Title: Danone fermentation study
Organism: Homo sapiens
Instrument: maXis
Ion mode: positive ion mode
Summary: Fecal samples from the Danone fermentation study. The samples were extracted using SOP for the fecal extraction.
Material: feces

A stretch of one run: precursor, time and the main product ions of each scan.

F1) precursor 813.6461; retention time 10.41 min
813.6439:999 742.5393:137 743.5378:89 460.2827:70 284.2675:48 811.5300:47 810.5258:39 809.6965:35 283.2671:32 810.5639:30 87.0464:26 744.5381:26 812.0737:24 742.5963:23

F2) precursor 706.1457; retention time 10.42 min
706.1470:999 365.1374:263 704.4826:130 704.1423:104 703.8154:84 87.0451:78 703.5426:62 686.8018:56 703.5167:52 267.1818:46 233.1773:38 117.0925:38 287.1799:34 702.4971:34

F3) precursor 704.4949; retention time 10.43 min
365.1370:999 704.4953:407 175.1340:223 87.0426:215 117.0910:210 258.1619:164 687.1410:157 366.1422:148 677.4492:133 276.8489:118 305.8797:118 380.2543:117 701.5291:114 257.1660:113

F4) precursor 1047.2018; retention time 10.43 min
1047.2152:999 1044.7314:216 1044.2318:175 1045.2467:174 1023.6965:59 87.0432:56 271.1531:46 843.5237:37 226.1519:36 226.1157:33 850.5811:32 1025.1982:31 307.7733:30 967.1534:29

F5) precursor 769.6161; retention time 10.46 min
769.6193:999 767.5973:40 284.2701:29 283.2617:21 767.7969:21 766.5779:18 766.6672:17 656.4760:17 371.7529:14 472.2107:14 763.6463:13 499.4305:12 559.5084:12 674.5906:12

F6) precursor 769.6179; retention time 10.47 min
769.6206:999 767.5837:41 284.2715:33 767.6223:29 101.0691:28 283.2674:27 766.6089:25 766.6763:24 768.0496:18 702.5243:16 707.1775:16 767.7794:15 284.2453:15 555.4865:15

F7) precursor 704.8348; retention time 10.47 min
365.1364:999 87.0437:824 117.0906:394 704.8411:394 679.4613:340 701.5251:315 702.5206:304 244.1650:301 344.9000:284 175.1342:277 203.1284:257 247.8292:257 233.1732:248 200.1233:232

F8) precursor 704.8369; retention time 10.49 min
365.1331:999 87.0444:781 704.8286:680 701.5146:525 233.1756:370 702.5175:355 117.0910:340 81.0310:317 99.0786:306 302.2136:301 447.3064:263 389.2452:258 679.4567:239 505.3405:222

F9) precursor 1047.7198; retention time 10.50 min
1047.7224:999 1044.2349:117 1045.2423:116 1044.7356:111 1045.7430:79 1024.7158:38 87.0439:30 1024.2035:30 1024.6576:25 591.3870:24 157.1187:22 1025.2153:20 1043.7799:20 1023.6873:20

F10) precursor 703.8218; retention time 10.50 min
365.1367:999 701.5156:802 703.8143:642 87.0429:638 117.0919:485 81.0314:425 447.2966:408 233.1755:366 679.4616:339 267.1726:281 409.2628:261 699.4822:250 363.9156:230 505.3379:224

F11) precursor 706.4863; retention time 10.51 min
706.4867:999 365.1363:94 704.8334:83 704.1563:83 704.5033:69 703.8133:63 87.0444:51 117.0901:48 325.2206:42 704.9631:28 233.1752:27 244.1663:27 267.1799:25 215.1462:25

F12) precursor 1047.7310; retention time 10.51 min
1047.7274:999 1045.2427:145 1044.2258:138 1044.7272:131 1045.7552:115 87.0437:76 1024.2018:64 1023.6957:57 1046.2073:33 1024.7256:29 505.3419:27 117.0931:27 795.5587:25 1025.7101:25

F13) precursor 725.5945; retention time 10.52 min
725.5941:999 685.4362:302 686.4392:112 706.1512:98 706.4812:95 687.4459:64 705.4731:52 706.4440:50 706.8326:48 723.5625:41 722.5097:37 723.6345:31 664.4534:31 469.3559:24

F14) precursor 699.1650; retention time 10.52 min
117.0912:999 409.2756:645 695.9825:635 81.0326:579 467.3086:579 267.1740:574 697.5346:533 99.0815:476 157.1243:456 438.2936:456 559.5193:451 87.0442:446 439.3015:430 215.1441:415

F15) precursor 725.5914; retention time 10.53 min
725.5945:999 685.4350:209 686.4434:119 706.4957:57 706.1567:52 706.8251:40 687.4540:36 723.5718:35 722.6302:34 723.8396:33 284.2596:26 722.5481:25 705.8069:24 337.1036:22

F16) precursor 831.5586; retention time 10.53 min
763.5745:999 764.5770:442 765.5787:130 309.2800:129 828.6159:70 829.6056:46 559.5260:35 763.2161:32 827.6614:31 706.1522:26 766.1407:26 827.6153:26 828.8987:24 301.2218:20

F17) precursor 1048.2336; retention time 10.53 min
1048.2338:999 1046.7097:553 1045.7534:129 1045.2460:122 1044.7341:115 1044.2352:91 1046.2509:89 1024.2081:63 1023.7159:50 679.4738:39 87.0452:39 912.6352:27 1044.6608:27 738.5141:22

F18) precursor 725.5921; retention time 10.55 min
725.5911:999 685.4385:235 686.4444:75 706.4831:61 723.5861:56 706.1439:49 707.1677:44 706.8213:44 723.5483:43 722.6169:41 687.4630:29 705.7982:21 175.1367:18 706.2224:17

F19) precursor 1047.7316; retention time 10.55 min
1047.7266:999 1045.2458:138 1044.2245:122 1044.7340:101 87.0459:90 1045.7604:67 1024.7035:30 737.5127:29 1023.7064:25 679.4660:25 117.0908:24 911.6210:23 244.1737:23 795.5370:23

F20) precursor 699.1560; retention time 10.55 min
447.2939:999 409.2702:705 215.1477:700 438.2929:579 248.1634:573 505.3368:568 679.4621:522 117.0928:492 563.3824:472 87.0436:462 695.5363:451 175.1325:441 467.8142:441 696.4659:426

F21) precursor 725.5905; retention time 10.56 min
725.5927:999 685.4381:155 686.4381:89 706.1516:72 706.4886:53 723.5699:34 723.5123:29 722.5067:25 722.5820:20 706.8181:20 687.4484:16 589.4869:15 722.6261:15 81.0317:14

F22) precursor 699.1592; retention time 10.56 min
496.3381:999 186.1221:726 267.1813:715 505.3375:710 695.7354:687 438.2927:636 175.1337:619 554.3750:619 117.0904:613 380.2549:602 679.4669:596 409.2736:590 525.3566:585 157.1239:534

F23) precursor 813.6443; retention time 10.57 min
813.6459:999 283.2661:53 809.7037:42 812.0529:35 811.6208:26 810.6997:25 810.5969:20 87.0439:18 811.6907:12 284.2669:12 743.5551:12 810.5505:11 809.5833:11 706.8256:9

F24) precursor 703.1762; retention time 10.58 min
365.1371:999 117.0920:897 679.4565:663 157.1217:653 87.0451:637 467.3086:616 389.2546:600 305.8735:540 81.0316:506 698.8317:482 215.1460:477 233.1779:475 621.4182:438 247.8322:433

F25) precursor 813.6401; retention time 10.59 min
813.6435:999 283.2685:68 284.2669:54 87.0426:28 706.4847:26 810.6941:24 812.0466:24 811.6318:23 809.6900:22 792.0447:17 281.2520:14 795.5378:14 262.1683:14 706.1391:14

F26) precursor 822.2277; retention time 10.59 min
822.2225:999 820.2430:410 820.5714:342 819.8956:325 819.6420:134 226.9517:121 819.5837:119 818.6440:107 87.0406:90 818.5711:80 763.5774:76 233.1744:74 101.1001:73 117.0957:67

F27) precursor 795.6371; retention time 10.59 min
795.6304:999 793.4987:573 792.6312:314 793.5839:295 793.6421:222 309.2809:136 267.1847:102 409.2679:82 792.0298:76 233.1791:74 175.1361:73 670.9682:70 117.0922:66 157.1240:63

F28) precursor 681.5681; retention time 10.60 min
365.1376:999 681.5677:455 337.1060:450 615.4939:238 366.1423:169 678.4141:109 338.1100:98 679.4026:81 679.5544:81 616.5026:77 679.4670:49 367.1418:44 186.1237:36 573.3687:31

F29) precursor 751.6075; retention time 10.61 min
751.6071:999 748.5007:181 615.5040:174 749.5452:164 749.4993:102 750.0002:86 748.5764:81 748.8306:77 749.6279:75 615.4706:62 749.8300:60 87.0385:59 749.1842:59 748.1756:55

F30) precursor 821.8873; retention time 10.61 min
821.8972:999 820.2412:667 819.9028:384 87.0432:235 818.6255:150 819.6373:142 200.1206:139 803.2240:122 226.9556:118 771.5129:95 101.0723:90 803.5582:89 533.3295:84 818.9107:82

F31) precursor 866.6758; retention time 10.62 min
866.6719:999 863.5714:86 864.5558:34 862.6046:28 862.2736:27 794.6506:21 785.5286:20 865.0942:17 275.1695:16 87.0422:14 817.5582:14 283.2613:13 500.3320:12 722.2357:12

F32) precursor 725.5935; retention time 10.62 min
725.5920:999 685.4404:116 723.5007:56 706.4892:50 706.1583:39 686.4339:37 723.5906:30 706.8167:28 283.2690:23 723.1550:19 81.0310:16 707.1447:15 704.4832:14 721.6441:14

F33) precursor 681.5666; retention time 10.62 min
681.5693:999 365.1364:681 337.1069:321 615.4929:278 366.1413:198 616.5022:141 678.4136:105 678.5259:85 338.1059:59 495.2674:55 90.9766:45 679.5319:35 267.1236:35 615.4178:29

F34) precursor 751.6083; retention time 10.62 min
751.6082:999 615.4981:257 748.5181:161 748.8418:151 749.8527:122 749.6169:99 749.5743:87 749.5026:81 669.4299:73 748.9920:69 175.1325:62 616.5021:62 101.0658:53 87.0441:52

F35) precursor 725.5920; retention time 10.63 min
725.5933:999 685.4393:119 686.4380:50 723.8416:48 706.1541:46 87.0443:41 723.1728:40 588.5311:39 723.5033:35 706.4858:27 723.5704:26 706.8118:22 283.2676:20 284.2653:20

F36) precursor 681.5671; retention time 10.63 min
681.5659:999 365.1360:517 337.1060:253 615.5004:243 366.1385:119 338.1070:75 678.4161:66 616.5097:60 679.4241:56 679.4712:54 551.3361:41 679.5571:40 678.5344:34 617.5072:33

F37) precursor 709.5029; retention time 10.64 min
706.4880:999 706.1519:808 706.8205:617 707.1543:303 707.4886:124 641.5110:108 365.1358:99 707.8292:53 642.5142:46 705.8027:40 707.5841:31 366.1393:24

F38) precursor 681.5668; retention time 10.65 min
681.5671:999 365.1378:393 337.1058:254 366.1424:129 615.5010:104 338.1097:71 678.4038:37 616.5016:30 679.4010:20 367.1388:19 617.4900:16 678.6019:16 287.1913:15 679.4688:15

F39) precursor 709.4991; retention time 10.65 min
706.4877:999 706.1511:860 706.8208:715 707.1566:370 641.5146:268 707.4943:136 642.5143:99 365.1376:91 707.8164:47 705.8060:39 707.5743:33 366.1394:21

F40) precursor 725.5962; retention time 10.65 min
725.5925:999 685.4366:90 723.8419:47 723.4959:47 706.1531:45 686.4402:41 723.1670:32 117.0926:30 723.5773:28 87.0430:26 706.4810:25 588.5414:24 283.2655:20 685.3858:20

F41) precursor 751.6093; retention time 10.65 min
751.6072:999 749.5119:128 748.8529:90 748.5240:64 749.8425:56 87.0440:54 101.0728:44 681.5696:36 748.6118:35 419.2692:34 647.9177:33 748.1766:33 97.0676:32 215.1464:32

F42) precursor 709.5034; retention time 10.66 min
706.4891:999 706.1525:835 706.8229:703 707.1579:317 641.5154:208 642.5186:133 707.4888:122 365.1366:85 707.5779:64 707.8280:36 366.1371:30 705.7961:21

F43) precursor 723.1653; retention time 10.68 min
723.1631:999 283.2614:891 685.4371:862 720.6392:698 87.0439:561 719.6005:553 721.5234:424 721.6412:387 229.1445:369 686.4398:369 117.0891:287 720.5452:252 284.2679:235 200.1233:217

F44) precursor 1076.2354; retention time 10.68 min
1076.2334:999 1073.7480:161 1073.2347:146 1074.2679:105 87.0451:97 1052.7272:64 197.1124:38 995.7072:37 1053.2128:35 1047.7252:34 1048.2288:33 1053.7329:30 262.1751:30 1072.2732:30

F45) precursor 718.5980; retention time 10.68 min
718.6035:999 283.2651:756 715.8167:365 715.4913:301 87.0448:271 284.2686:220 175.1347:173 716.1497:166 525.3543:147 475.2809:117 203.1223:113 716.4799:113 117.0902:109 715.6186:109

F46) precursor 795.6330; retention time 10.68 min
795.6324:999 793.4941:342 793.6119:144 792.6346:104 793.5634:78 309.2799:70 791.5875:62 793.0349:56 792.5776:55 747.4929:54 310.2871:47 792.0370:45 325.8856:45 117.0927:43

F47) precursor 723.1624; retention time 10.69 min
283.2658:999 87.0440:882 723.1692:806 720.6396:805 685.4370:642 719.5997:489 721.5134:448 721.6337:403 81.0306:295 117.0908:284 686.4333:243 720.4843:201 721.5729:196 200.1227:194

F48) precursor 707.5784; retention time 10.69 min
365.1355:999 707.5843:769 705.4677:585 641.5115:423 705.8042:370 704.8416:327 704.4868:306 99.0821:248 705.1671:237 366.1426:226 447.2975:174 438.2867:154 247.8321:151 325.2175:135

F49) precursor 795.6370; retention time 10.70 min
795.6359:999 793.4948:307 793.5867:129 792.6375:74 747.4942:64 310.2887:57 792.5474:57 87.0444:55 748.4988:54 447.2931:48 215.1433:44 496.3323:42 186.1253:41 486.3400:40

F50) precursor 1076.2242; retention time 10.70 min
1076.2277:999 1073.2650:173 1073.7629:154 1074.2537:93 87.0439:81 1053.2306:42 157.1215:34 1054.2327:32 863.5709:28 1047.7321:28 1052.7104:28 203.1258:27 1048.7445:24 197.1137:22

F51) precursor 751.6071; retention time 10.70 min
751.6094:999 725.4899:114 749.4894:99 749.6532:93 725.1796:80 749.5981:77 726.1774:74 749.0432:72 748.5143:71 749.5326:69 725.8335:64 337.1038:60 87.0440:59 748.6610:58

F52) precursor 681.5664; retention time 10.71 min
681.5657:999 365.1380:362 337.1047:172 366.1395:90 338.1063:41 678.4269:39 679.4232:21 615.5002:20 679.5510:19 664.4673:15 663.4490:15 679.3593:11 614.5616:11 117.0923:10

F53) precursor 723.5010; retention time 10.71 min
283.2664:999 87.0438:824 685.4394:786 723.4967:762 284.2674:486 686.4454:373 720.6337:371 721.5115:320 721.6406:300 721.8583:207 496.3368:179 287.1907:153 721.5676:153 203.1263:145

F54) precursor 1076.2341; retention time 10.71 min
1076.2344:999 1073.2443:157 1073.7527:153 1074.2550:147 87.0424:61 337.1205:60 81.0337:51 487.3196:38 1053.2144:35 1069.4431:29 1053.7510:27 1069.9393:27 203.1760:26 313.2112:26

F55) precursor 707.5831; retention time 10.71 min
707.5820:999 365.1388:577 705.4708:341 705.7939:245 704.4816:184 366.1406:161 704.9785:101 705.1738:93 679.4588:85 704.8518:84 447.2934:73 409.2675:69 705.5566:63 99.0799:62

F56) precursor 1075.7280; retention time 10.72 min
1075.7307:999 1073.7526:188 1073.2380:157 87.0425:93 261.1681:66 1053.2323:51 1072.2800:44 101.0960:43 1074.1664:42 1053.7097:39 533.3269:38 1052.7267:33 389.2679:32 1072.9652:32

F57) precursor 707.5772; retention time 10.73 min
707.5833:999 365.1369:800 705.8076:327 705.4635:286 704.4683:233 467.3151:192 704.5139:192 366.1365:167 704.8392:144 496.3381:137 705.2001:134 215.1443:132 267.1848:123 621.4175:122

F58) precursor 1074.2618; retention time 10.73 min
1053.2340:999 1074.2559:903 117.0930:524 737.4925:441 1052.7261:400 417.2442:379 87.0458:331 1054.2439:331 1053.7040:289 1071.8076:269 1056.7227:262 157.1050:241 337.1067:241 1001.2095:234

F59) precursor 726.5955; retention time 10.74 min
726.5972:999 724.8143:888 685.4363:226 723.5010:130 87.0438:123 686.4420:118 723.8333:114 723.1651:102 724.1782:59 724.7458:58 724.0027:51 725.0214:50 724.5180:45 706.4887:44

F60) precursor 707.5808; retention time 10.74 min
365.1373:999 707.5818:971 704.9770:328 705.8043:215 366.1422:208 704.4792:187 705.4728:138 365.0982:128 305.8687:118 704.8311:111 705.5843:106 705.1730:105 344.8986:102 641.5115:102

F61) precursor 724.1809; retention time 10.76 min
283.2656:999 685.4367:797 87.0445:686 724.1844:609 721.6392:294 284.2722:261 244.1690:252 720.6369:217 686.4438:213 721.8416:190 718.5137:177 721.5021:169 722.5580:165 117.0898:163

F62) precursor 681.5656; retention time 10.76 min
681.5669:999 365.1371:310 337.1072:169 366.1405:81 678.4169:38 679.4653:35 679.4221:20 338.1081:19 365.0566:16 663.4631:14 284.2704:12 679.5320:12 117.0877:12 283.2675:11

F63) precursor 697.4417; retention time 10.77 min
629.4576:999 697.4415:873 233.0746:749 695.4778:440 694.5703:186 233.0427:180 695.5317:166 117.0902:160 161.1305:160 630.4517:160 695.5844:160 694.4904:156 695.2144:156 234.0793:153

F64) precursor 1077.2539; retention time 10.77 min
1077.2482:999 1075.7255:698 1074.2502:205 1073.7561:200 87.0434:138 1052.7281:117 1074.7559:110 1075.2944:99 1053.2432:97 1053.7402:93 203.1301:80 1073.2902:70 1073.2134:68 1048.2145:58

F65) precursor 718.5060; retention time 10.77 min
283.2651:999 87.0428:280 99.0801:260 716.1669:253 81.0318:211 284.2675:202 273.1942:188 621.4210:186 203.1257:150 215.1481:150 715.5360:148 325.2173:143 716.5941:143 716.5227:141

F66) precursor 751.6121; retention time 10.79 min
751.6112:999 726.1599:126 725.5070:115 748.4996:112 725.8322:101 749.5958:92 748.8519:54 749.5229:52 725.4648:46 443.2812:44 749.1626:44 748.2073:41 87.0426:33 683.5007:33

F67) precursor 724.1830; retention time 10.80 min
685.4385:999 724.1843:953 87.0425:462 283.2613:462 244.1694:405 720.6317:395 722.5328:368 117.0901:338 284.2672:325 721.6453:323 438.2929:321 686.4464:303 496.3416:260 389.2570:230

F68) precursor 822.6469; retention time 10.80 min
822.6361:999 819.9133:648 820.5824:640 820.2505:449 820.9216:372 803.2117:196 819.6029:175 467.3223:150 820.4670:147 452.8004:145 821.0665:145 818.9192:139 505.3425:126 820.9861:126

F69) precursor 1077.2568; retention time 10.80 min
1077.2511:999 1075.7285:637 1074.2721:159 1074.7678:154 1075.2734:141 1073.7543:117 1073.7054:66 1073.2507:64 87.0435:60 117.0899:60 1052.7307:55 175.1332:44 1075.6195:37 1074.1842:35

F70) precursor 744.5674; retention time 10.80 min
676.5878:999 725.4997:757 742.5156:379 677.5914:365 725.8380:284 309.2820:261 741.5522:239 724.8229:234 742.5828:200 743.0040:195 401.2342:192 742.8480:164 310.2767:161 365.1391:134

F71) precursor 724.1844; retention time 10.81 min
685.4420:999 724.1833:911 283.2659:640 117.0905:595 87.0432:550 720.6338:465 721.5062:442 101.0977:383 679.4680:364 267.1734:333 215.1448:326 233.1756:319 409.2734:319 287.1884:314

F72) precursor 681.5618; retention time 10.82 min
681.5668:999 365.1374:300 337.1065:180 366.1419:84 678.4170:80 338.1107:73 679.4706:28 617.4570:18 678.6208:17 679.4290:17 283.2681:13 677.4388:13 663.4509:12 679.5513:12

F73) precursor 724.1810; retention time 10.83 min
724.1841:999 685.4413:691 283.2662:423 467.3118:370 87.0427:335 99.0796:333 621.4194:278 722.5056:276 81.0331:269 409.2674:266 686.4378:257 325.2170:255 554.3834:234 720.6228:234

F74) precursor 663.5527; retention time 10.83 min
663.5591:999 661.4578:179 661.5684:155 120.9863:84 660.5297:84 661.8043:84 101.0723:75 607.4059:73 618.4236:68 411.0762:64 661.8851:64 655.3243:62 228.8147:60 229.1463:58

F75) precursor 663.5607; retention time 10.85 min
663.5547:999 661.4564:211 661.7874:150 660.5331:93 661.5466:93 310.3036:70 267.1164:64 495.2771:64 244.1704:63 429.2847:58 495.0201:58 391.2906:52 101.0696:50 216.9281:50

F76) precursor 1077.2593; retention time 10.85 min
1077.2560:999 1075.7247:296 1074.2778:189 1075.2788:130 1074.7820:89 795.5432:48 737.4993:45 186.1233:43 1073.7402:33 1073.7837:32 447.2995:28 621.4055:28 853.5721:28 640.9362:26

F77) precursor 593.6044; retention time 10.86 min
310.3117:999 593.6000:391 311.3126:299 327.3355:194 309.3259:159 591.4954:109 591.3751:81 225.0809:51 545.3041:42 591.4509:35 590.3923:33 309.2185:32 590.0746:30 89.0602:29

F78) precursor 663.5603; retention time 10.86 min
663.5551:999 661.4564:360 661.7819:268 661.5307:88 282.2744:83 650.9007:83 337.1068:76 101.0953:75 660.5118:75 660.4344:72 660.9725:67 87.0462:64 640.5159:62 149.1372:57

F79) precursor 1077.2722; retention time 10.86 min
1075.2766:999 1075.7297:909 1074.2739:651 1074.7853:576 911.6188:326 1073.7516:326 679.4545:318 564.3712:187 1070.4717:168 291.2161:165 737.4965:161 969.6575:153 1073.2424:153 952.6640:150

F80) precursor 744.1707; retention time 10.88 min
744.1635:999 725.5074:484 87.0439:304 725.8322:304 742.5716:257 741.5586:241 742.5188:235 676.5921:227 309.2747:224 741.5037:188 741.6107:183 726.1699:177 327.2267:174 609.4966:172

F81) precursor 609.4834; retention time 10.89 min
609.4841:999 327.2262:633 337.1086:72 328.2212:52 226.9524:50 607.8959:48 606.3913:41 539.2950:39 90.9774:37 331.2311:36 343.1926:33 323.9040:32 177.1133:31 606.3358:30

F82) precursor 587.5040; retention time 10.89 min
587.5062:999 328.2324:195 585.4971:163 585.4765:147 327.2268:126 301.2143:120 584.4910:115 310.3156:97 584.4062:94 302.2159:81 585.5480:74 376.9867:69 302.9179:60 545.3614:53

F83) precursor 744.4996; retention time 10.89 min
744.4974:999 87.0438:340 742.5108:331 609.4874:284 742.8499:278 327.2239:251 725.8186:234 725.4944:232 610.5079:219 726.5006:206 742.5683:199 741.5420:152 676.5898:130 726.1795:119

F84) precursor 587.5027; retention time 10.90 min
587.5057:999 584.4726:168 585.5653:111 585.4831:100 301.2103:84 327.2262:84 584.4157:71 328.2347:69 302.2174:64 584.0816:54 303.2151:47 503.6535:45 243.3034:41 233.1961:40

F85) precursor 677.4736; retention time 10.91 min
365.1373:999 337.1081:517 609.4847:329 283.2658:305 327.2262:267 610.4856:214 366.1420:187 677.4780:160 338.1071:118 337.0493:69 675.9489:56 631.4106:55 573.3544:52 611.4833:49

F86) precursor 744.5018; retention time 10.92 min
744.5010:999 742.5123:356 87.0431:279 327.2267:259 725.4999:186 725.8281:158 609.4738:157 742.8489:153 726.1787:148 741.5576:119 742.6075:93 309.2759:91 610.4845:84 676.5700:84

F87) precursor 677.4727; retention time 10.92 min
365.1382:999 609.4846:307 337.1057:274 283.2638:233 327.2270:172 366.1422:153 677.4707:121 610.4878:113 328.2261:81 338.1132:74 675.9552:42 365.0821:42 631.4159:39 339.1111:37

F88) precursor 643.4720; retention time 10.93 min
643.4742:999 640.4117:809 233.0786:579 640.9152:443 641.4323:343 640.5457:150 334.2101:138 609.4932:115 333.1951:110 493.6671:105 641.9299:103 291.2124:95 327.2288:88 640.3218:88

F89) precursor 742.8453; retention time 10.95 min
742.8528:999 87.0441:787 739.6024:564 740.6108:298 258.1695:295 660.5677:280 401.2364:256 417.2533:246 725.8297:230 287.1912:191 175.1317:189 725.4977:160 403.2655:132 609.4755:132

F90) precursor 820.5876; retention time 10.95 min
817.2040:999 438.2827:839 816.5521:671 818.9153:607 738.5445:591 525.8593:575 117.0897:567 101.0691:487 703.5270:480 772.5115:480 505.3288:431 704.5236:408 795.5339:400 814.8845:400

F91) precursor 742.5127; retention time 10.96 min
742.5140:999 87.0444:488 739.6005:488 739.5297:258 740.6049:258 401.2344:200 203.1288:198 725.5027:196 258.1635:168 157.1200:155 725.8286:145 101.1013:138 724.0099:130 729.1632:128
